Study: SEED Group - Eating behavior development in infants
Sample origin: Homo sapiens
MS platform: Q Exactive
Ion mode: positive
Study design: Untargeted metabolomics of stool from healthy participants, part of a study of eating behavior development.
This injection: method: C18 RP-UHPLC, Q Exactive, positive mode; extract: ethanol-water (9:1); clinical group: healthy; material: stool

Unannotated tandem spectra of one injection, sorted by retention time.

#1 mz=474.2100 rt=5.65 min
#1 peak 428.1780 0.175
#2 peak 423.1727 0.118
#3 peak 410.1680 0.062
#4 peak 406.1649 0.080
#5 peak 405.1621 1.000
#6 peak 404.1493 0.021
#7 peak 388.1533 0.027
#8 peak 387.1514 0.341
#9 peak 369.1401 0.032
#10 peak 351.1281 0.042

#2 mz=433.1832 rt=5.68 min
#1 peak 428.1775 0.053
#2 peak 423.1726 0.109
#3 peak 410.1670 0.021
#4 peak 406.1653 0.098
#5 peak 405.1621 1.000
#6 peak 388.1545 0.070
#7 peak 387.6530 0.055
#8 peak 387.1515 0.642
#9 peak 378.1454 0.060
#10 peak 369.1405 0.074
#11 peak 351.1280 0.065
#12 peak 156.1384 0.032

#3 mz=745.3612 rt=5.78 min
#1 peak 699.3302 0.023
#2 peak 602.3635 0.021
#3 peak 601.3602 0.154
#4 peak 583.3486 0.059
#5 peak 447.1880 0.040
#6 peak 423.1725 0.131
#7 peak 406.1654 0.080
#8 peak 405.1621 1.000
#9 peak 387.1513 0.200
#10 peak 369.1396 0.023
#11 peak 351.1274 0.035
#12 peak 269.2111 0.025
#13 peak 250.9896 0.090
#14 peak 232.9791 0.046

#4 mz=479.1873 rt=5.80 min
#1 peak 433.1698 0.024
#2 peak 432.1692 0.033
#3 peak 428.1773 0.156
#4 peak 427.1663 0.036
#5 peak 423.1729 0.128
#6 peak 410.1608 0.138
#7 peak 409.1554 0.261
#8 peak 406.1653 0.078
#9 peak 405.1621 1.000
#10 peak 392.1481 0.029
#11 peak 391.1449 0.058
#12 peak 387.1514 0.231
#13 peak 351.1276 0.040
#14 peak 84.9599 0.031

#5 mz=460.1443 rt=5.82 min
#1 peak 460.1454 0.033
#2 peak 455.1389 0.254
#3 peak 438.1307 0.092
#4 peak 437.1285 1.000
#5 peak 420.1199 0.035
#6 peak 419.1175 0.314
#7 peak 415.2039 0.064
#8 peak 414.1997 0.646
#9 peak 413.2028 0.517
#10 peak 412.2003 0.067
#11 peak 396.1887 0.088
#12 peak 395.1924 0.070
#13 peak 392.1853 0.032
#14 peak 391.1844 0.559
#15 peak 390.1874 0.407
#16 peak 389.1848 0.084
#17 peak 373.1728 0.030
#18 peak 93.0701 0.029
#19 peak 89.0598 0.030
#20 peak 81.0700 0.035

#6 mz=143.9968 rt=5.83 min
#1 peak 122.0193 0.032
#2 peak 121.9662 0.147
#3 peak 120.9808 0.021
#4 peak 120.0236 0.022
#5 peak 102.9703 0.052
#6 peak 88.0232 0.378
#7 peak 84.9598 0.232
#8 peak 81.0145 0.030
#9 peak 80.0160 0.022
#10 peak 79.0181 1.000
#11 peak 70.0129 0.179
#12 peak 56.9653 0.098

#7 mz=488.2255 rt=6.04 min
#1 peak 442.1935 0.131
#2 peak 437.1881 0.098
#3 peak 424.1828 0.056
#4 peak 420.1808 0.091
#5 peak 419.1777 1.000
#6 peak 402.1703 0.048
#7 peak 401.1672 0.527
#8 peak 383.1559 0.065
#9 peak 365.1434 0.059

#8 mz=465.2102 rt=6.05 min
#1 peak 460.2051 0.063
#2 peak 442.1942 0.153
#3 peak 437.1889 0.114
#4 peak 424.1828 0.051
#5 peak 420.1809 0.096
#6 peak 419.1777 1.000
#7 peak 402.1706 0.037
#8 peak 401.1671 0.411
#9 peak 383.1563 0.048
#10 peak 365.1448 0.040
#11 peak 73.0633 0.129

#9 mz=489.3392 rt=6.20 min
#1 peak 489.3401 1.000
#2 peak 443.1964 0.006
#3 peak 442.1945 0.009
#4 peak 438.1932 0.008
#5 peak 437.1885 0.011
#6 peak 425.1864 0.006
#7 peak 424.1824 0.007
#8 peak 421.1766 0.019
#9 peak 420.1809 0.081
#10 peak 419.1776 0.117
#11 peak 403.1655 0.013
#12 peak 402.1702 0.067
#13 peak 401.1671 0.102
#14 peak 384.1581 0.005
#15 peak 383.1555 0.010
#16 peak 366.1467 0.007
#17 peak 365.1437 0.007

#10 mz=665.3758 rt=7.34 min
#1 peak 619.3746 0.051
#2 peak 485.3246 0.020
#3 peak 410.1790 0.073
#4 peak 409.1748 1.000
#5 peak 365.1486 0.095
#6 peak 321.1219 0.048
#7 peak 303.1111 0.026
#8 peak 277.0955 0.117
#9 peak 259.0854 0.037
#10 peak 251.0800 0.090
#11 peak 233.0698 0.164
#12 peak 207.0542 0.078
#13 peak 189.0432 0.032
#14 peak 163.0278 0.023
#15 peak 133.0860 0.032
#16 peak 95.0842 0.025
#17 peak 93.0687 0.022
#18 peak 89.0585 0.060
#19 peak 87.0429 0.026
#20 peak 81.0689 0.028

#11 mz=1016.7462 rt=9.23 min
#1 peak 255.2318 0.146
#2 peak 228.2041 0.053
#3 peak 227.2008 1.000
#4 peak 199.1693 0.169
#5 peak 89.0598 0.022
